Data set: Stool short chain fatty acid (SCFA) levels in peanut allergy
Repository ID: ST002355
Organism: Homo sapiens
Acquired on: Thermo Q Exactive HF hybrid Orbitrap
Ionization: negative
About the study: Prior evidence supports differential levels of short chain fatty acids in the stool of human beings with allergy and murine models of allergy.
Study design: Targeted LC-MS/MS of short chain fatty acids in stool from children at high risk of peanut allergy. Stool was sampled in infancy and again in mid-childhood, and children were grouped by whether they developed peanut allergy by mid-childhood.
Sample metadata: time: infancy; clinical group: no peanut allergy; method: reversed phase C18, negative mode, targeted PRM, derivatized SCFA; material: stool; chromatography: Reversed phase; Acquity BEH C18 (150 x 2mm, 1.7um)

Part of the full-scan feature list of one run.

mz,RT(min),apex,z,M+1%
339.9121,9.43,8.4e3,-,-
263.8898,9.43,6.1e3,-,-
197.9229,9.43,6.1e3,-,-
242.8756,9.43,5.9e3,-,-
211.0975,9.43,5.3e3,-,-
278.9716,9.43,4.7e3,-,-
407.8730,9.44,8.5e3,-,-
325.8628,9.44,8.1e3,-,-
186.9336,9.44,8.0e3,-,-
160.8414,9.44,6.2e3,-,-
460.8579,9.44,5.3e3,-,-
444.8922,9.44,5.0e3,-,-
219.8626,9.44,4.7e3,-,-
368.8903,9.45,2.6e4,-,-
269.0859,9.45,1.1e4,-,-
320.9042,9.45,9.6e3,-,-
368.0873,9.45,6.1e3,-,-
300.9196,9.45,5.6e3,-,-
210.9302,9.45,4.9e3,-,-
363.0957,9.45,7.2e3,-,-
290.9497,9.45,6.2e3,-,-
295.8822,9.45,5.6e3,-,-
199.0022,9.45,5.5e3,-,-
198.9224,9.45,4.8e3,-,-
291.8843,9.46,2.0e4,-,-
182.9213,9.46,1.1e4,-,-
199.8994,9.46,8.7e3,-,-
222.8860,9.46,6.3e3,-,-
326.8551,9.46,5.4e3,-,-
380.9236,9.46,4.9e3,-,-
250.1452,9.46,1.0e4,-,-
376.9045,9.46,8.3e3,-,-
265.9111,9.46,7.4e3,-,-
191.9316,9.46,6.8e3,-,-
327.8975,9.46,6.2e3,-,-
247.9240,9.47,1.5e4,-,-
266.9244,9.47,1.3e4,-,-
227.1289,9.47,8.9e3,-,-
182.9456,9.47,6.2e3,-,-
400.9101,9.47,5.3e3,-,-
436.8780,9.47,1.4e4,-,-
332.9228,9.47,9.8e3,-,-
318.8755,9.47,6.9e3,-,-
348.8598,9.47,6.6e3,-,-
401.8833,9.47,4.7e3,-,-
398.8875,9.47,9.2e3,-,-
194.9884,9.47,9.2e3,-,-
181.0501,9.47,5.7e3,-,-
443.8664,9.49,2.6e4,-,-
396.8919,9.49,2.4e4,-,-
365.9853,9.49,2.3e4,-,-
420.9077,9.49,2.1e4,-,-
464.8795,9.49,1.5e4,-,-
409.0364,9.50,2.7e4,-,-
174.9144,9.50,2.4e4,-,-
379.9227,9.50,1.9e4,-,-
333.1059,9.50,1.9e4,-,-
382.0509,9.52,2.6e4,-,-
340.0094,9.52,1.9e4,-,-
442.0048,9.54,2.7e4,-,-
385.9397,9.55,2.7e4,-,-
174.9971,9.55,2.2e4,-,-
254.9172,9.55,1.7e4,-,-
181.0162,9.55,1.3e4,-,-
178.8149,9.56,2.2e4,-,-
166.9073,9.56,7.3e3,-,-
166.9259,9.57,1.0e4,-,-
228.9604,9.57,5.9e3,-,-
312.1368,9.57,1.2e4,-,-
199.8984,9.57,8.7e3,-,-
180.9231,9.58,2.8e4,-,-
176.8168,9.58,1.5e4,-,-
235.8622,9.58,1.3e4,-,-
266.1311,9.58,1.2e4,-,-
180.9293,9.58,9.3e3,-,-
337.0174,9.58,8.8e3,-,-
309.8706,9.58,7.4e3,-,-
274.9608,9.58,6.5e3,-,-
290.8739,9.58,5.9e3,-,-
355.8559,9.58,5.7e3,-,-
187.8733,9.58,5.6e3,-,-
248.8908,9.58,4.7e3,-,-
316.8750,9.58,4.7e3,-,-
218.9702,9.58,6.6e3,-,-
329.1269,9.58,5.6e3,-,-
226.9007,9.58,5.1e3,-,-
214.0185,9.58,4.8e3,-,-
182.9213,9.59,9.8e3,-,-
152.9247,9.59,5.8e3,-,-
316.8878,9.59,5.6e3,-,-
239.0559,9.59,2.1e4,-,-
174.9961,9.59,1.9e4,-,-
227.1289,9.59,1.3e4,-,-
225.1497,9.59,9.8e3,-,-
223.9021,9.59,9.1e3,-,-
157.0863,9.59,6.2e3,-,-
342.0519,9.59,4.9e3,-,-
168.9233,9.59,4.9e3,-,-
252.9241,9.60,2.7e4,-,-
254.9213,9.60,7.2e3,-,-
308.1568,9.60,1.4e4,-,-
337.1798,9.60,6.4e3,-,-
172.9821,9.60,5.9e3,-,-
174.9154,9.61,1.5e4,-,-
326.8550,9.61,5.9e3,-,-
322.9048,9.61,5.1e3,-,-
415.8675,9.61,5.6e3,-,-
363.8894,9.61,4.7e3,-,-
199.8993,9.61,8.8e3,-,-
339.9124,9.61,8.3e3,-,-
255.8224,9.61,4.9e3,-,-
215.0098,9.62,2.3e4,-,-
207.9186,9.62,5.9e3,-,-
243.0108,9.62,5.8e3,-,-
216.9666,9.62,5.1e3,-,-
214.9486,9.62,5.1e3,-,-
170.8704,9.62,4.7e3,-,-
174.9966,9.62,2.1e4,-,-
235.9905,9.62,1.4e4,-,-
190.9469,9.62,1.2e4,-,-
181.0160,9.62,1.0e4,-,-
401.8831,9.62,4.8e3,-,-
168.0297,9.63,9.0e3,-,-
154.9180,9.63,6.5e3,-,-
171.0195,9.63,4.7e3,-,-
162.8928,9.63,5.1e3,-,-
177.9517,9.63,4.7e3,-,-
318.0625,9.64,7.9e3,-,-
371.0010,9.64,2.0e4,-,-
161.0350,9.64,5.8e3,-,-
174.9145,9.65,2.0e4,-,-
235.8626,9.65,1.4e4,-,-
171.9802,9.65,1.2e4,-,-
379.2346,9.65,6.5e3,-,-
207.8778,9.65,5.5e3,-,-
162.9819,9.65,4.8e3,-,-
162.8385,9.65,5.1e3,-,-
239.1904,9.66,6.9e3,-,-
211.0975,9.66,5.9e3,-,-
259.0686,9.66,5.5e3,-,-
187.1336,9.66,6.8e3,-,-
316.8751,9.67,5.7e3,-,-
460.8577,9.67,5.3e3,-,-
289.8908,9.67,4.6e3,-,-
214.0186,9.67,4.6e3,-,-
365.1411,9.67,1.7e4,-,-
180.9298,9.67,9.6e3,-,-
196.9466,9.67,7.5e3,-,-
165.0187,9.67,6.0e3,-,-
489.8306,9.67,5.9e3,-,-
157.9306,9.67,4.8e3,-,-
355.8938,9.67,4.8e3,-,-
166.9073,9.67,4.6e3,-,-
381.0888,9.68,9.9e3,-,-
438.2800,9.69,1.7e4,-,-
365.8899,9.69,7.5e3,-,-
391.8976,9.69,5.3e3,-,-
478.1072,9.69,4.9e3,-,-
257.8195,9.69,4.8e3,-,-
218.9703,9.69,4.7e3,-,-
476.1101,9.70,1.7e4,-,-
323.9009,9.70,6.9e3,-,-
152.0346,9.70,5.8e3,-,-
315.0743,9.71,9.7e3,-,-
299.1495,9.71,7.8e3,-,-
276.9223,9.71,4.7e3,-,-
222.8859,9.71,6.1e3,-,-
209.9212,9.71,5.8e3,-,-
288.9151,9.71,5.5e3,-,-
240.9031,9.71,4.8e3,-,-
167.8361,9.72,4.7e3,-,-
492.8067,9.72,5.5e3,-,-
219.8626,9.72,4.8e3,-,-
222.0885,9.73,1.6e4,-,-
360.9750,9.73,5.1e3,-,-
226.9003,9.73,5.1e3,-,-
431.2296,9.73,8.1e3,-,-
318.9528,9.73,7.1e3,-,-
269.9066,9.73,6.8e3,-,-
261.9201,9.73,5.4e3,-,-
290.9496,9.73,4.9e3,-,-
159.9385,9.73,4.7e3,-,-
215.0098,9.74,2.1e4,-,-
365.8899,9.74,8.0e3,-,-
327.1809,9.74,5.9e3,-,-
227.9668,9.74,4.9e3,-,-
256.0409,9.74,4.8e3,-,-
174.9139,9.75,1.9e4,-,-
235.8610,9.75,1.3e4,-,-
283.9474,9.75,6.7e3,-,-
257.8195,9.75,5.1e3,-,-
196.9436,9.75,4.9e3,-,-
306.0349,9.75,4.6e3,-,-
259.0687,9.75,4.9e3,-,-
345.0959,9.76,7.5e3,-,-
228.0183,9.76,5.4e3,-,-
207.9843,9.76,5.5e3,-,-
348.8598,9.77,5.9e3,-,-
174.9156,9.78,1.4e4,-,-
339.9119,9.78,9.9e3,-,-
182.9213,9.78,9.5e3,-,-
235.8637,9.78,8.9e3,-,-
196.9466,9.78,7.6e3,-,-
180.9307,9.78,6.3e3,-,-
316.8879,9.78,5.7e3,-,-
183.9127,9.78,4.9e3,-,-
210.9301,9.78,4.7e3,-,-
174.9965,9.78,2.0e4,-,-
235.9904,9.78,1.3e4,-,-
166.9262,9.78,9.8e3,-,-
285.0482,9.78,7.4e3,-,-
284.9324,9.78,5.8e3,-,-
354.8971,9.78,5.2e3,-,-
181.0158,9.79,1.0e4,-,-
489.8306,9.79,6.2e3,-,-
214.9486,9.79,4.8e3,-,-
207.9186,9.80,5.6e3,-,-
211.0975,9.80,5.1e3,-,-
420.8604,9.80,4.9e3,-,-
272.0263,9.81,9.6e3,-,-
433.8376,9.81,5.8e3,-,-
379.9837,9.81,5.2e3,-,-
198.9223,9.81,5.0e3,-,-
433.1289,9.81,5.0e3,-,-
386.8631,9.81,4.9e3,-,-
280.0580,9.81,1.6e4,-,-
157.0863,9.81,6.0e3,-,-
190.0619,9.82,2.1e4,-,-
247.9628,9.82,6.2e3,-,-
234.9766,9.82,5.6e3,-,-
270.0293,9.82,2.7e4,-,-
174.9141,9.82,1.9e4,-,-
235.8615,9.82,1.3e4,-,-
339.9105,9.83,7.8e3,-,-
290.8740,9.83,4.7e3,-,-
287.9132,9.83,4.6e3,-,-
366.8881,9.84,6.0e3,-,-
157.9306,9.84,5.3e3,-,-
207.9186,9.85,6.1e3,-,-
277.9070,9.85,4.6e3,-,-
248.8873,9.85,7.7e3,-,-
275.1155,9.86,4.9e3,-,-
199.0021,9.86,4.6e3,-,-
255.8224,9.86,4.9e3,-,-
321.1209,9.87,6.5e3,-,-
317.8928,9.87,5.5e3,-,-
380.9236,9.87,5.3e3,-,-
329.8705,9.87,5.3e3,-,-
235.9904,9.87,1.4e4,-,-
181.0158,9.88,9.6e3,-,-
242.8757,9.88,7.4e3,-,-
365.8898,9.88,7.2e3,-,-
468.8976,9.88,5.4e3,-,-
316.8752,9.88,4.7e3,-,-
248.9001,9.88,8.6e3,-,-
309.8706,9.89,5.6e3,-,-
197.0605,9.89,4.7e3,-,-
415.8674,9.89,5.3e3,-,-
173.9441,9.89,5.3e3,-,-
267.8872,9.89,4.9e3,-,-
423.8438,9.90,4.7e3,-,-
339.9123,9.90,7.9e3,-,-
354.9580,9.91,5.8e3,-,-
207.9186,9.91,5.4e3,-,-
168.9197,9.91,4.7e3,-,-
264.1187,9.91,6.2e3,-,-
243.0107,9.91,5.7e3,-,-
431.2293,9.92,7.9e3,-,-
219.8626,9.92,5.3e3,-,-
183.9127,9.92,5.3e3,-,-
310.1242,9.92,5.0e3,-,-
293.1799,9.93,5.2e3,-,-
211.0974,9.93,5.0e3,-,-
277.9068,9.93,4.7e3,-,-
360.9750,9.93,5.0e3,-,-
241.1447,9.94,8.1e3,-,-
191.9294,9.94,5.9e3,-,-
266.0788,9.95,1.4e4,-,-
280.9387,9.95,4.8e3,-,-
354.8964,9.95,4.7e3,-,-
358.8616,9.95,4.6e3,-,-
411.8556,9.96,5.7e3,-,-
171.0195,9.97,4.6e3,-,-
356.9415,9.97,6.7e3,-,-
207.9186,9.97,5.7e3,-,-
468.8976,9.97,5.3e3,-,-
319.1144,9.97,4.8e3,-,-
174.9141,9.97,2.0e4,-,-
190.9484,9.97,1.9e4,-,-
251.1267,9.97,1.6e4,-,-
235.8613,9.98,1.3e4,-,-
331.0803,9.98,9.7e3,-,-
180.9293,9.98,9.6e3,-,-
295.8823,9.98,5.5e3,-,-
248.8912,9.98,4.8e3,-,-
287.9132,9.98,5.3e3,-,-
215.0098,9.99,1.6e4,-,-
187.8732,9.99,5.6e3,-,-
192.9453,10.00,7.1e3,-,-
181.0165,10.00,8.6e3,-,-
277.1847,10.00,8.5e3,-,-
164.8969,10.00,6.2e3,-,-
210.9301,10.00,5.6e3,-,-
177.9517,10.00,4.8e3,-,-
207.9186,10.02,5.3e3,-,-
256.9395,10.02,7.9e3,-,-
255.8225,10.02,5.0e3,-,-
272.9547,10.02,4.9e3,-,-
190.9485,10.03,2.2e4,-,-
174.9150,10.03,1.8e4,-,-
279.6147,10.03,5.5e3,-,-
198.9223,10.03,5.2e3,-,-
492.8066,10.03,5.3e3,-,-
401.8833,10.04,4.7e3,-,-
256.0215,10.04,4.7e3,-,-
475.8607,10.05,6.7e3,-,-
456.8798,10.05,5.1e3,-,-
174.9971,10.05,1.9e4,-,-
235.9913,10.05,1.3e4,-,-
181.0162,10.05,9.3e3,-,-
156.8947,10.05,5.2e3,-,-
243.0117,10.05,4.9e3,-,-
290.9497,10.05,4.8e3,-,-
190.9485,10.05,1.8e4,-,-
256.1022,10.05,9.9e3,-,-
375.8444,10.05,8.2e3,-,-
258.9365,10.05,6.5e3,-,-
159.9385,10.05,4.9e3,-,-
164.9987,10.05,4.8e3,-,-
256.9210,10.05,4.6e3,-,-
342.8218,10.06,1.2e4,-,-
339.9123,10.06,1.0e4,-,-
200.9330,10.06,6.4e3,-,-
174.9144,10.06,1.9e4,-,-
235.8623,10.06,1.3e4,-,-
246.0733,10.06,7.6e3,-,-
355.8559,10.06,5.5e3,-,-
340.8243,10.07,2.7e4,-,-
215.9301,10.07,2.4e4,-,-
426.1178,10.07,1.3e4,-,-
453.9273,10.07,4.7e3,-,-
217.9281,10.08,2.3e4,-,-
338.8263,10.08,1.5e4,-,-
351.1246,10.09,2.0e4,1,29
393.0811,10.09,9.6e3,-,-
366.0618,10.09,5.9e3,-,-
227.0422,10.09,9.3e3,-,-
165.0430,10.10,1.1e4,-,-
341.0955,10.10,5.6e3,-,-
222.9837,10.10,5.0e3,-,-
190.9485,10.10,1.2e4,-,-
241.1448,10.10,5.6e3,-,-
421.8433,10.10,4.9e3,-,-
417.9259,10.11,7.1e3,-,-
382.8622,10.11,6.0e3,-,-
410.8133,10.11,5.1e3,-,-
235.9911,10.11,1.2e4,-,-
181.0163,10.11,8.3e3,-,-
156.8947,10.11,5.0e3,-,-
210.9281,10.12,4.8e3,-,-
279.6147,10.12,5.1e3,-,-
292.8710,10.12,4.9e3,-,-
264.0566,10.13,1.9e4,-,-
297.1289,10.13,9.6e3,-,-
174.9146,10.14,1.9e4,-,-
235.8626,10.14,1.4e4,-,-
466.8749,10.14,5.4e3,-,-
207.9186,10.14,5.0e3,-,-
170.8704,10.14,4.7e3,-,-
473.2532,10.15,1.6e4,1,33
239.0150,10.15,6.2e3,-,-
289.8908,10.15,5.5e3,-,-
169.0864,10.15,1.3e4,-,-
196.9466,10.15,8.1e3,-,-
366.8881,10.15,5.8e3,-,-
284.9324,10.15,5.6e3,-,-
280.9387,10.15,4.6e3,-,-
191.9313,10.16,6.7e3,-,-
167.8361,10.16,5.2e3,-,-
165.0551,10.16,1.5e4,-,-
394.9766,10.16,7.7e3,-,-
460.8578,10.16,5.6e3,-,-
246.1642,10.16,4.7e3,-,-
157.9306,10.16,4.7e3,-,-
239.1289,10.16,5.9e3,-,-
385.8807,10.16,4.6e3,-,-
159.1020,10.17,5.9e3,-,-
316.8879,10.17,4.7e3,-,-
301.0583,10.17,1.3e4,-,-
317.1089,10.17,8.5e3,-,-
225.1497,10.17,4.7e3,-,-
235.9908,10.18,1.3e4,-,-
339.9123,10.18,8.3e3,-,-
243.0110,10.18,5.2e3,-,-
174.9968,10.18,1.9e4,-,-
365.8899,10.18,6.4e3,-,-
194.9664,10.18,4.8e3,-,-
256.1921,10.19,5.7e3,-,-
181.0161,10.20,9.4e3,-,-
415.8675,10.20,5.5e3,-,-
